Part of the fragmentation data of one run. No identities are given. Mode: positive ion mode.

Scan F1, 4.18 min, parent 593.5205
msms <- data.frame(mz = c(133.0891, 175.0752, 183.0729, 229.7852, 243.1481, 261.1057, 336.9476, 354.1631, 367.0808, 374.7098, 379.7218, 395.9150, 531.3080, 540.3164, 545.1323, 547.1131, 551.6507, 584.5975, 589.1187, 589.6065, 590.2734, 591.3712),
  intensity = c(66, 71, 74, 79, 58, 64, 69, 64, 69, 81, 69, 92, 57, 64, 62, 86, 65, 82, 61, 77, 100, 60))

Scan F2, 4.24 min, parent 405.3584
msms <- data.frame(mz = c(103.8958, 125.0945, 143.1136, 159.0332, 161.0569, 177.0527, 179.0998, 181.0837, 194.1272, 195.1293, 227.1302, 245.1378, 247.1420, 251.9035, 289.1453, 314.2047, 337.1013, 345.1786, 369.2336, 387.2365, 388.2423, 403.2374),
  intensity = c(19, 18, 18, 20, 21, 18, 21, 19, 19, 18, 39, 35, 18, 18, 23, 18, 18, 21, 27, 100, 35, 26))

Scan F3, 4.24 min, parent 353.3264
msms <- data.frame(mz = c(125.1011, 136.0945, 153.0954, 177.1666, 188.1801, 219.8518, 242.0606, 261.0320, 294.0957, 331.0899, 336.2179, 343.1006, 346.1626, 350.9917, 351.2162, 351.3086),
  intensity = c(43, 26, 61, 57, 53, 74, 53, 50, 73, 84, 47, 34, 74, 100, 73, 57))

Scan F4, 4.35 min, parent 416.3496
msms <- data.frame(mz = c(125.0922, 148.0516, 173.0646, 220.0997, 220.8678, 227.1300, 239.0672, 266.1227, 304.9872, 313.0525, 341.0362, 348.1794, 357.1245, 381.2281, 387.1559, 387.7355, 397.1754, 397.2143, 401.2343, 409.2487, 414.2024, 414.2807),
  intensity = c(39, 40, 57, 40, 49, 100, 50, 45, 41, 71, 69, 39, 41, 38, 37, 49, 35, 36, 38, 35, 39, 51))

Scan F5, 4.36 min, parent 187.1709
msms <- data.frame(mz = c(89.1183, 113.9644, 124.0795, 125.9883, 126.1112, 126.9684, 128.9896, 133.0364, 135.0242, 136.0434, 143.9979, 144.9977, 145.1040, 145.9287, 145.9566, 146.1115, 149.9872, 159.0858, 163.1137, 167.0041, 172.0556, 185.1463),
  intensity = c(32, 41, 40, 35, 31, 42, 23, 36, 37, 42, 37, 38, 100, 26, 50, 33, 45, 35, 41, 33, 46, 29))

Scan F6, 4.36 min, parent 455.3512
msms <- data.frame(mz = c(123.0775, 139.0441, 167.0684, 190.0954, 206.7736, 210.1115, 241.0894, 283.9685, 304.2231, 305.0913, 309.1954, 313.1368, 328.9355, 334.0287, 343.0377, 415.1177, 434.8663, 441.1456, 447.2428, 452.2411, 453.0048, 453.2843),
  intensity = c(83, 66, 90, 100, 85, 76, 64, 88, 73, 68, 80, 71, 66, 81, 93, 76, 95, 78, 73, 93, 80, 66))

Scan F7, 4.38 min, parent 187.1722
msms <- data.frame(mz = c(97.1012, 109.9604, 113.9644, 115.0140, 135.9483, 139.9771, 143.9598, 144.9869, 145.1031, 146.1043, 146.9762, 147.9523, 148.9656, 149.1478, 156.0651, 162.0684, 162.9816, 163.1128, 165.0685, 178.9933, 181.9467, 185.1144),
  intensity = c(74, 54, 67, 68, 52, 58, 62, 65, 67, 58, 78, 64, 58, 56, 77, 77, 55, 100, 71, 61, 68, 65))

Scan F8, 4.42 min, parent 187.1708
msms <- data.frame(mz = c(107.0528, 125.9840, 131.0885, 137.0922, 141.0858, 142.0517, 145.1010, 145.9505, 147.0969, 163.0402, 163.9688, 169.1194, 170.1404, 185.0992),
  intensity = c(49, 89, 68, 87, 91, 100, 72, 89, 77, 62, 51, 57, 66, 72))

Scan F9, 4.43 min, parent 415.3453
msms <- data.frame(mz = c(126.0979, 171.1046, 181.0516, 189.1257, 211.0732, 227.1241, 232.0562, 241.1144, 251.1557, 298.9232, 301.1288, 302.8888, 315.7126, 327.2204, 335.0880, 363.2527, 369.1657, 372.0883, 377.2258, 379.7883, 397.2113, 413.1625),
  intensity = c(64, 46, 57, 42, 58, 71, 100, 64, 51, 51, 48, 48, 55, 85, 42, 45, 54, 39, 45, 57, 64, 61))

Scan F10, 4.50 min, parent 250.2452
msms <- data.frame(mz = c(93.9665, 115.9634, 124.0840, 146.1934, 149.0143, 157.0772, 159.9479, 167.8668, 177.0052, 179.9850, 194.1134, 206.2163, 206.9226, 206.9999, 207.1774, 208.8907, 211.9992, 229.1285, 230.2171, 231.1176, 232.0410, 248.1312),
  intensity = c(67, 74, 48, 48, 51, 64, 66, 42, 49, 41, 59, 42, 37, 67, 51, 45, 100, 67, 81, 78, 53, 64))

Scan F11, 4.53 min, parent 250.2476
msms <- data.frame(mz = c(85.9872, 133.9653, 161.0899, 188.0275, 211.9878, 229.0320, 229.1016, 231.1329, 233.1062, 233.1609, 237.1027),
  intensity = c(100, 68, 11, 80, 55, 84, 75, 68, 71, 66, 88))

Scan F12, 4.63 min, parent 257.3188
msms <- data.frame(mz = c(83.0460, 149.0118, 197.0796, 211.9991, 219.0972, 222.8890, 226.1027, 237.0230, 237.0779, 245.8145, 250.8782, 255.1666),
  intensity = c(75, 64, 84, 62, 87, 41, 82, 84, 57, 23, 8, 100))

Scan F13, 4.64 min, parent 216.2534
msms <- data.frame(mz = c(187.1227, 214.1426),
  intensity = c(100, 100))

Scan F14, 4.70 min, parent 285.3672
msms <- data.frame(mz = c(101.0560, 109.0984, 112.9029, 124.9210, 125.0990, 139.9043, 160.0159, 167.1612, 176.9496, 187.9182, 193.9887, 194.1107, 194.2133, 223.1358, 229.2219, 240.2317, 240.8766, 241.2348, 245.3064, 259.2222, 265.2537, 283.1685),
  intensity = c(11, 12, 12, 15, 19, 20, 16, 14, 8, 12, 18, 19, 8, 16, 14, 100, 15, 14, 7, 20, 13, 16))

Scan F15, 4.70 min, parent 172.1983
msms <- data.frame(mz = c(90.0090, 107.0939, 109.0485, 109.1026, 113.9603, 125.9728, 127.1165, 128.1077, 132.0013, 134.0067, 142.1244, 143.1232, 143.8525, 144.0817, 151.0884, 154.1263, 155.1060),
  intensity = c(48, 48, 19, 56, 83, 61, 45, 53, 96, 57, 100, 38, 52, 66, 82, 36, 53))

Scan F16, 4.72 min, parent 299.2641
msms <- data.frame(mz = c(123.1196, 130.9359, 131.9532, 155.0490, 193.2218, 205.8136, 207.1030, 236.9922, 239.2457, 240.2352, 241.2362, 257.2500, 257.8529, 258.2429, 259.0012, 261.1542, 294.1026),
  intensity = c(44, 37, 44, 45, 19, 27, 35, 28, 33, 100, 50, 42, 12, 42, 10, 56, 26))

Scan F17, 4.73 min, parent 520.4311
msms <- data.frame(mz = c(107.0836, 133.0801, 140.0690, 145.9000, 228.1087, 229.9333, 262.1423, 287.1460, 317.6919, 329.0765, 337.1343, 371.2291, 386.2912, 401.9401, 407.4235, 417.9566, 450.0457, 480.1075, 498.4814, 506.3169, 517.3179, 518.3320),
  intensity = c(67, 60, 57, 88, 69, 55, 58, 61, 61, 76, 66, 60, 46, 45, 72, 64, 69, 73, 72, 70, 100, 58))

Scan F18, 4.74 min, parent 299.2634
msms <- data.frame(mz = c(121.0969, 131.9990, 147.1283, 148.9924, 152.1492, 198.2098, 210.1117, 218.9560, 220.1027, 227.0672, 233.2397, 240.2318, 241.2380, 242.1288, 244.1951, 257.2431, 257.2782, 275.2523, 277.1404, 281.2194, 282.0575, 297.1679),
  intensity = c(36, 42, 35, 40, 33, 31, 44, 52, 29, 42, 36, 100, 30, 47, 35, 33, 30, 28, 49, 40, 34, 32))

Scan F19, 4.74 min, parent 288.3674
msms <- data.frame(mz = c(146.1212, 155.0762, 169.8731, 219.0826, 231.1176, 232.1653, 233.1122, 240.2285, 253.1936, 253.2158, 273.2163, 275.0048, 286.2885),
  intensity = c(69, 100, 73, 50, 92, 65, 52, 87, 35, 42, 90, 100, 92))

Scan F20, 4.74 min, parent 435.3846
msms <- data.frame(mz = c(127.1457, 153.1250, 167.8539, 189.1284, 227.0732, 249.1386, 266.7919, 274.1673, 285.1031, 301.1599, 339.0184, 343.2002, 344.0411, 371.0643, 379.2031, 387.2461, 388.0409, 414.6805, 419.2430, 433.0223, 433.2473, 433.3702),
  intensity = c(74, 68, 62, 100, 62, 60, 79, 74, 72, 79, 66, 59, 92, 96, 77, 96, 100, 81, 72, 81, 62, 70))

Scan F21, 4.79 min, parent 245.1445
msms <- data.frame(mz = c(100.0565, 124.1130, 150.9833, 151.0200, 161.0218, 171.9698, 176.9921, 179.0175, 196.8007, 243.1487),
  intensity = c(47, 61, 77, 84, 100, 79, 77, 49, 11, 56))

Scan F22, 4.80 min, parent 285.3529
msms <- data.frame(mz = c(106.0916, 159.0284, 167.1047, 167.1433, 169.9900, 174.1554, 177.0106, 193.1253, 193.1446, 194.0000, 204.0223, 205.0496, 206.0565, 215.1280, 216.0453, 239.1571, 240.2349, 241.9464, 247.2425, 265.0757, 265.2604, 283.2654),
  intensity = c(61, 22, 75, 67, 47, 66, 50, 48, 69, 66, 100, 50, 73, 55, 31, 66, 47, 66, 48, 28, 50, 44))

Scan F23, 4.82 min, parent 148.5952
msms <- data.frame(mz = c(98.9629, 105.9543, 106.0670, 106.0834, 111.1110, 112.1074, 120.1072, 128.9492, 129.1167, 129.9520, 130.0087, 130.9337, 131.0863, 132.0036, 132.0699, 133.0366, 133.9627, 147.0270, 147.0487, 147.0928),
  intensity = c(51, 34, 49, 36, 11, 41, 56, 46, 55, 43, 37, 39, 39, 82, 75, 52, 39, 51, 32, 100))

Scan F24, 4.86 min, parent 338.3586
msms <- data.frame(mz = c(160.1164, 161.2059, 189.8843, 209.0804, 231.2082, 233.9238, 236.1872, 236.8788, 245.0009, 245.0819, 271.9545, 281.1725, 291.1550, 295.1441, 321.1552, 330.6953, 336.2361),
  intensity = c(75, 85, 43, 82, 90, 63, 57, 18, 100, 78, 20, 55, 87, 15, 77, 80, 62))

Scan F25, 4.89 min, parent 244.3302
msms <- data.frame(mz = c(81.0530, 135.0011, 152.9846, 161.0139, 175.9531, 179.8248, 185.0435, 194.0024, 195.0653, 202.9860, 205.0521, 205.1290, 222.0758, 225.1373, 237.1207),
  intensity = c(74, 75, 55, 72, 92, 100, 75, 62, 92, 92, 75, 72, 77, 36, 40))

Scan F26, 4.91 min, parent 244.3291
msms <- data.frame(mz = c(123.0269, 127.0762, 135.0036, 149.9776, 153.0610, 164.1140, 169.0831, 170.9926, 187.9946, 199.1521, 223.1536, 233.1304, 235.0634, 241.0773),
  intensity = c(88, 82, 45, 71, 100, 76, 69, 59, 78, 90, 57, 76, 39, 84))

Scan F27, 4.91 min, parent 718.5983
msms <- data.frame(mz = c(97.0660, 112.8564, 171.1384, 181.0918, 293.2469, 378.9358, 387.1403, 388.9982, 507.3203, 509.3076, 515.2293, 521.9578, 628.3320, 637.8890, 652.3521, 656.1793, 674.4076, 707.8978, 710.2289, 715.3798, 716.3220, 716.4062),
  intensity = c(51, 70, 65, 57, 56, 71, 49, 68, 71, 56, 59, 65, 52, 56, 54, 54, 68, 61, 86, 57, 66, 100))

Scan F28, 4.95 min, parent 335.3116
msms <- data.frame(mz = c(151.0054, 159.1112, 195.1768, 201.1000, 211.0214, 214.0060, 220.0852, 236.8822, 237.2192, 247.0923, 250.1574, 280.1297, 281.2197, 304.9459, 306.1110, 317.1251, 317.8908, 319.1905, 333.1354, 333.1663, 333.1993, 333.2101),
  intensity = c(59, 57, 58, 62, 53, 46, 58, 59, 50, 59, 71, 61, 62, 59, 49, 54, 74, 53, 46, 100, 47, 63))

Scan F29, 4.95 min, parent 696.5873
msms <- data.frame(mz = c(135.0915, 155.0640, 301.0946, 336.1782, 348.0907, 417.8838, 448.7892, 550.1857, 580.3492, 595.8470, 598.2876, 600.2017, 602.0994, 610.1131, 629.0461, 652.0225, 658.2508, 683.4028, 685.7975, 693.3788, 693.4678, 694.4015),
  intensity = c(73, 94, 92, 81, 94, 73, 83, 96, 79, 90, 83, 69, 71, 73, 79, 71, 69, 75, 85, 100, 73, 73))

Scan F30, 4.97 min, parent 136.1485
msms <- data.frame(mz = c(105.9564, 113.9604, 115.9528, 134.0821, 134.1220),
  intensity = c(33, 30, 29, 100, 22))

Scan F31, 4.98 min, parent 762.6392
msms <- data.frame(mz = c(137.0644, 139.0820, 171.1362, 209.1239, 211.1169, 267.1628, 367.7989, 400.9161, 412.2132, 419.1702, 527.0848, 537.3021, 589.6806, 645.8796, 664.3243, 718.5258, 719.8330, 722.1196, 759.4105, 759.8940, 759.9489, 760.4634),
  intensity = c(44, 54, 57, 45, 48, 45, 41, 43, 44, 41, 42, 42, 61, 52, 45, 45, 55, 50, 43, 41, 100, 47))

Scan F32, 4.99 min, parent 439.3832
msms <- data.frame(mz = c(123.0425, 135.0014, 191.0791, 195.1018, 209.1355, 267.1141, 285.1237, 315.1829, 317.7171, 320.2971, 325.0721, 331.2136, 348.2059, 349.1942, 369.0706, 373.2180, 405.0300, 421.2217, 423.3478, 426.9169, 436.2791, 437.2473),
  intensity = c(65, 68, 83, 58, 70, 87, 87, 60, 67, 77, 62, 60, 75, 57, 77, 62, 67, 60, 60, 62, 60, 100))

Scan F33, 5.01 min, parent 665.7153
msms <- data.frame(mz = c(135.0037, 145.1034, 177.0530, 272.0074, 351.0257, 403.2699, 408.9032, 429.2014, 441.2593, 520.2278, 527.2856, 535.3160, 539.0189, 561.2407, 572.8912, 580.1863, 590.1975, 592.3698, 600.8697, 624.5132, 663.4269, 664.1343),
  intensity = c(58, 66, 54, 88, 53, 62, 65, 100, 61, 68, 55, 62, 81, 51, 55, 53, 55, 58, 62, 55, 55, 59))

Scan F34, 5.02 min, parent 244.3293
msms <- data.frame(mz = c(107.9668, 127.0740, 129.0690, 137.1063, 138.9647, 159.0711, 164.0224, 176.8968, 187.9702, 189.1341, 198.1343, 204.9898, 209.9447, 223.9124, 225.8906),
  intensity = c(63, 76, 76, 54, 37, 66, 100, 68, 64, 47, 83, 64, 76, 64, 44))

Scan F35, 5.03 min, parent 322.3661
msms <- data.frame(mz = c(130.9975, 140.0396, 141.0458, 145.0507, 188.1230, 212.1907, 215.0376, 250.2707, 256.2264, 263.1196, 265.2540, 266.2400, 279.1017, 283.2419, 291.7465, 300.1459, 304.7599, 305.2606, 313.7620, 314.2685, 314.7697, 320.0514),
  intensity = c(28, 47, 25, 21, 20, 30, 27, 33, 25, 24, 33, 25, 25, 33, 23, 35, 72, 58, 100, 30, 26, 23))

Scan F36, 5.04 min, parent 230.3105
msms <- data.frame(mz = c(92.1166, 95.1196, 115.9700, 127.9998, 144.9621, 145.8978, 145.9603, 167.1177, 170.0160, 173.1460, 178.0950, 179.0336, 179.9265, 185.0195, 191.1066, 192.1036, 198.2212, 211.9792, 212.2358, 222.1207, 228.1450, 228.2677),
  intensity = c(5, 5, 7, 7, 7, 8, 5, 6, 6, 7, 6, 5, 9, 6, 5, 6, 4, 5, 8, 5, 4, 100))

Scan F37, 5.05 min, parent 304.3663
msms <- data.frame(mz = c(125.0947, 131.8826, 132.9908, 149.9632, 173.1382, 201.0916, 212.0024, 213.0205, 221.0900, 228.9090, 245.0792, 256.2583, 256.2809, 257.2658, 261.1031, 268.2593, 285.2816, 286.2722, 287.1329, 287.2644, 302.2731, 304.3695),
  intensity = c(44, 85, 65, 24, 76, 60, 60, 95, 71, 65, 69, 60, 87, 66, 100, 65, 21, 53, 47, 50, 63, 26))

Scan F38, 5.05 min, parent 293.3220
msms <- data.frame(mz = c(111.8716, 116.1093, 142.1235, 158.1315, 160.1311, 161.1506, 161.9523, 192.1450, 207.0116, 221.9577, 231.0604, 236.0501, 245.9428, 251.1970, 252.9724, 253.0199, 273.2263, 274.2105, 275.1998, 291.1963, 291.2201),
  intensity = c(38, 44, 44, 6, 100, 12, 17, 24, 30, 42, 32, 33, 29, 44, 24, 24, 38, 26, 28, 19, 44))

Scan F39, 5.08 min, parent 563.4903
msms <- data.frame(mz = c(119.0824, 123.0425, 183.1002, 205.9852, 262.8195, 290.1752, 315.0027, 323.1949, 337.1310, 355.8210, 380.8868, 397.6876, 431.3145, 442.2630, 452.1464, 464.2802, 484.0703, 497.2034, 523.5641, 534.2623, 557.9037, 561.3397),
  intensity = c(85, 68, 68, 63, 79, 79, 65, 55, 90, 61, 58, 79, 89, 81, 63, 61, 56, 61, 71, 97, 60, 100))

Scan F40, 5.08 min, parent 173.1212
msms <- data.frame(mz = c(80.0369, 115.0462, 125.9863, 126.0578, 130.0060, 130.9998, 132.0059, 133.0757, 135.0037, 136.0715, 150.0143, 154.9624),
  intensity = c(67, 100, 81, 71, 67, 64, 86, 38, 69, 76, 93, 69))

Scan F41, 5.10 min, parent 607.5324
msms <- data.frame(mz = c(175.0729, 277.9359, 283.1949, 293.1073, 350.1016, 362.2145, 365.1893, 382.9434, 456.1020, 457.2075, 466.1037, 473.8590, 510.3050, 551.2825, 555.1668, 557.2596, 565.3627, 565.8785, 600.7815, 604.3713, 605.3010, 605.3914),
  intensity = c(65, 65, 59, 70, 70, 58, 53, 53, 65, 65, 62, 59, 88, 67, 91, 62, 62, 58, 68, 64, 62, 100))

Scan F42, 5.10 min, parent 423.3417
msms <- data.frame(mz = c(144.1510, 157.9837, 171.1358, 205.9165, 233.1851, 251.0549, 256.0352, 267.1203, 267.9958, 282.1311, 292.1577, 339.2108, 380.2228, 384.1748, 384.2255, 387.2461, 391.2107, 403.2856, 412.2410, 412.7340, 413.3689, 421.2545),
  intensity = c(91, 67, 94, 55, 77, 50, 56, 47, 58, 92, 59, 48, 56, 64, 47, 73, 56, 50, 81, 69, 53, 100))

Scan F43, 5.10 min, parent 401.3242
msms <- data.frame(mz = c(98.9886, 127.0336, 171.1361, 212.0630, 218.1971, 237.1424, 238.9659, 286.9573, 289.8802, 317.1177, 336.9263, 339.8910, 341.0952, 350.1761, 358.1929, 368.0733, 382.8266, 383.2394, 385.3105, 390.7190, 391.3130, 399.1806),
  intensity = c(58, 59, 100, 58, 81, 63, 70, 62, 49, 53, 52, 58, 49, 42, 63, 42, 64, 66, 63, 66, 58, 55))

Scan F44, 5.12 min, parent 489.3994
msms <- data.frame(mz = c(171.1461, 174.8938, 195.0654, 295.1476, 308.9473, 309.1257, 329.1198, 351.1968, 352.2976, 400.7920, 425.9466, 446.8098, 450.0963, 451.3086, 457.0541, 470.3269, 471.1341, 478.2956, 486.2654, 486.7459, 487.3086, 487.7671),
  intensity = c(85, 83, 100, 68, 59, 58, 85, 69, 59, 66, 76, 63, 59, 76, 73, 68, 63, 86, 75, 63, 63, 81))

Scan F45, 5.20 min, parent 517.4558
msms <- data.frame(mz = c(209.1067, 212.8288, 226.9385, 230.0996, 264.1857, 281.0129, 286.9104, 323.1700, 325.2048, 333.1917, 355.2208, 362.9233, 366.0723, 383.9334, 443.2637, 447.2690, 457.2505, 473.2404, 474.1584, 476.1144, 515.2977, 515.3293),
  intensity = c(69, 78, 45, 88, 77, 78, 55, 62, 53, 69, 66, 86, 69, 59, 70, 58, 81, 67, 67, 62, 100, 69))

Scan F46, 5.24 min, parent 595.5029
msms <- data.frame(mz = c(167.0712, 175.9981, 209.1122, 211.0935, 223.0348, 227.1162, 227.1380, 262.9806, 300.0182, 308.2519, 349.1492, 410.8566, 437.2309, 451.7950, 452.6963, 461.2922, 474.1970, 505.5250, 541.0761, 549.6860, 578.3997, 592.3162),
  intensity = c(93, 73, 83, 60, 53, 60, 53, 67, 63, 80, 55, 65, 57, 70, 80, 58, 57, 65, 67, 68, 63, 100))

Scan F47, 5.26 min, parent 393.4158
msms <- data.frame(mz = c(98.9392, 122.0579, 126.0570, 149.0319, 156.9477, 189.0519, 211.1023, 221.0455, 241.7359, 245.2317, 268.2596, 269.2611, 270.2677, 290.2361, 291.2437, 305.9438, 320.1936, 324.9535, 335.2980, 345.8484, 370.0457, 391.2424),
  intensity = c(27, 35, 29, 29, 21, 28, 25, 24, 30, 30, 100, 28, 22, 36, 23, 32, 29, 19, 53, 19, 29, 26))

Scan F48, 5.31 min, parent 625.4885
msms <- data.frame(mz = c(106.0936, 187.0220, 199.1690, 276.1510, 280.9994, 281.1428, 310.2385, 334.2074, 335.1829, 335.2994, 337.2405, 396.2326, 415.1670, 419.2391, 421.3153, 535.2098, 554.3328, 582.2006, 622.3546, 622.8882, 623.3236, 623.3572),
  intensity = c(66, 46, 61, 47, 51, 72, 48, 58, 57, 48, 58, 52, 53, 48, 58, 58, 54, 48, 100, 58, 47, 93))

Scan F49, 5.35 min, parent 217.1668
msms <- data.frame(mz = c(102.0949, 118.9479, 128.1169, 134.0323, 148.0785, 153.8056, 156.8033, 157.0450, 174.9915, 189.1123, 195.1102, 214.2070, 215.0902, 215.1778),
  intensity = c(90, 71, 75, 27, 82, 73, 100, 61, 94, 41, 86, 100, 65, 37))

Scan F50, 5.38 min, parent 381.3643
msms <- data.frame(mz = c(123.0821, 159.9052, 243.9217, 245.1787, 269.9635, 277.9526, 301.1531, 336.9044, 372.1883, 375.4504, 379.2032, 379.2303),
  intensity = c(81, 95, 38, 100, 98, 78, 88, 59, 98, 16, 52, 57))

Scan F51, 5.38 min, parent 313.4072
msms <- data.frame(mz = c(135.0406, 137.8971, 164.9180, 220.1117, 223.1656, 231.1994, 255.1478, 261.2187, 268.2607, 273.8744, 281.0528, 282.1178, 287.0686, 288.9562, 292.9337, 295.2915, 297.2401, 311.1758),
  intensity = c(44, 5, 40, 39, 31, 37, 34, 31, 100, 23, 53, 33, 21, 22, 47, 42, 31, 25))

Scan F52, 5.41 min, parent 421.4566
msms <- data.frame(mz = c(158.9631, 176.8544, 243.8751, 250.0282, 257.1379, 261.1319, 302.8092, 318.2765, 318.3129, 339.1834, 340.7021, 364.1787, 375.2268, 376.2141, 376.8434, 387.1131, 403.1698, 411.3286, 412.3663, 413.9274, 419.1291, 419.2554),
  intensity = c(23, 27, 26, 25, 23, 31, 27, 100, 30, 22, 22, 39, 24, 26, 31, 27, 22, 25, 26, 24, 21, 27))

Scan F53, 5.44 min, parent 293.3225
msms <- data.frame(mz = c(102.0908, 112.1179, 119.9589, 138.1028, 159.8323, 160.1343, 161.1379, 163.8288, 185.9434, 196.2428, 212.9709, 213.1568, 215.0871, 216.9206, 228.1569, 236.1539, 251.0329, 262.1650, 274.9884, 291.0366),
  intensity = c(27, 28, 25, 24, 20, 100, 21, 3, 18, 10, 19, 24, 18, 21, 24, 20, 17, 8, 30, 14))

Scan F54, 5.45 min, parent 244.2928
msms <- data.frame(mz = c(96.0865, 107.9688, 123.1131, 125.1036, 126.8969, 155.0640, 158.9808, 159.9808, 178.7967, 181.0491, 185.1573, 185.9896, 196.1370, 205.1294, 212.0777, 212.8143, 221.1491, 222.1859, 226.2187, 227.1997, 227.2263, 228.2037),
  intensity = c(34, 56, 35, 44, 43, 39, 32, 34, 38, 32, 48, 37, 48, 30, 32, 30, 46, 41, 51, 89, 60, 100))

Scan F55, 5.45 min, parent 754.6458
msms <- data.frame(mz = c(199.1654, 226.9475, 260.1267, 309.2171, 315.1935, 347.9089, 352.9856, 363.1697, 388.9908, 429.3004, 456.9101, 491.3203, 547.2355, 665.2014, 669.3799, 671.1571, 686.1260, 708.9842, 733.3803, 733.8438, 751.4873, 751.9401),
  intensity = c(100, 47, 90, 51, 57, 49, 55, 54, 52, 51, 49, 53, 47, 61, 53, 47, 60, 52, 64, 48, 51, 77))

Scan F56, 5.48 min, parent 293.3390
msms <- data.frame(mz = c(123.0160, 124.9967, 134.1151, 160.1354, 161.1354, 173.8562, 179.8731, 198.9389, 206.0080, 240.8799, 249.0918, 251.0015, 253.0420, 273.2131, 291.1827),
  intensity = c(13, 11, 14, 100, 17, 13, 16, 15, 13, 23, 13, 7, 18, 9, 13))

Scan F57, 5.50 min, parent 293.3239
msms <- data.frame(mz = c(78.0100, 118.0079, 160.1353, 161.1379, 178.0258, 247.0828, 250.9824, 253.8939, 273.2129, 274.2213, 278.1716),
  intensity = c(36, 21, 100, 40, 32, 21, 53, 40, 28, 41, 19))

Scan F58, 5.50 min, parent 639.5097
msms <- data.frame(mz = c(93.0699, 135.0013, 139.0702, 146.0684, 165.0227, 209.1468, 300.2767, 337.1078, 365.2350, 381.1352, 410.9413, 439.2052, 456.7525, 526.3994, 530.3051, 550.7129, 553.5554, 569.3011, 574.2347, 579.3237, 637.3239, 637.3840),
  intensity = c(62, 89, 61, 93, 62, 64, 61, 62, 84, 72, 79, 98, 100, 57, 72, 70, 93, 61, 59, 66, 95, 79))

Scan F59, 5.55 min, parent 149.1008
msms <- data.frame(mz = c(102.8985, 104.0481, 105.0347, 106.0363, 116.1093, 116.9727, 120.1094, 123.9645, 124.1130, 130.0108, 130.9610, 132.0723, 145.0435, 146.9764, 147.0892),
  intensity = c(13, 35, 69, 45, 36, 47, 65, 43, 63, 50, 34, 43, 58, 41, 100))

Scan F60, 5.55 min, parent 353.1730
msms <- data.frame(mz = c(165.0612, 200.1700, 242.9285, 262.9776, 274.0062, 290.1718, 311.1268, 312.1200, 313.1247, 313.1832, 314.2122, 331.1338, 331.2968, 334.1530, 335.2778, 351.2009),
  intensity = c(43, 29, 40, 35, 37, 31, 100, 29, 24, 20, 19, 26, 29, 33, 33, 31))

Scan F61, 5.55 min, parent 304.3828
msms <- data.frame(mz = c(92.0650, 109.1047, 112.9220, 123.0425, 130.0746, 134.0967, 136.1112, 160.0815, 192.8544, 199.1719, 212.2386, 243.8939, 266.2043, 289.1931, 302.1104),
  intensity = c(100, 48, 69, 81, 97, 88, 64, 50, 53, 50, 79, 84, 55, 43, 62))

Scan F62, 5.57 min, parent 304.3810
msms <- data.frame(mz = c(128.0605, 136.1143, 152.9750, 177.1615, 204.9897, 212.2428, 238.7753, 243.1021, 247.0766, 269.8328, 279.2611, 295.1889, 299.1745, 302.1068, 302.2763),
  intensity = c(31, 61, 61, 62, 100, 54, 34, 61, 54, 54, 52, 51, 46, 51, 61))

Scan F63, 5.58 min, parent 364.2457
msms <- data.frame(mz = c(136.9233, 261.2026, 301.1151, 305.1082, 305.2343, 323.1200, 332.1083, 341.1293, 342.1300, 344.0413, 347.1446, 359.1350, 361.1475),
  intensity = c(77, 47, 28, 100, 19, 71, 8, 59, 49, 9, 25, 37, 35))

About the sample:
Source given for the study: Homo sapiens
MS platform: maXis
Study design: Skin swabs from many body sites of two healthy volunteers were analysed by LC-MS/MS to map the molecular composition of the skin surface in 3D. Beauty products used by the subjects and blanks are also included.
Study: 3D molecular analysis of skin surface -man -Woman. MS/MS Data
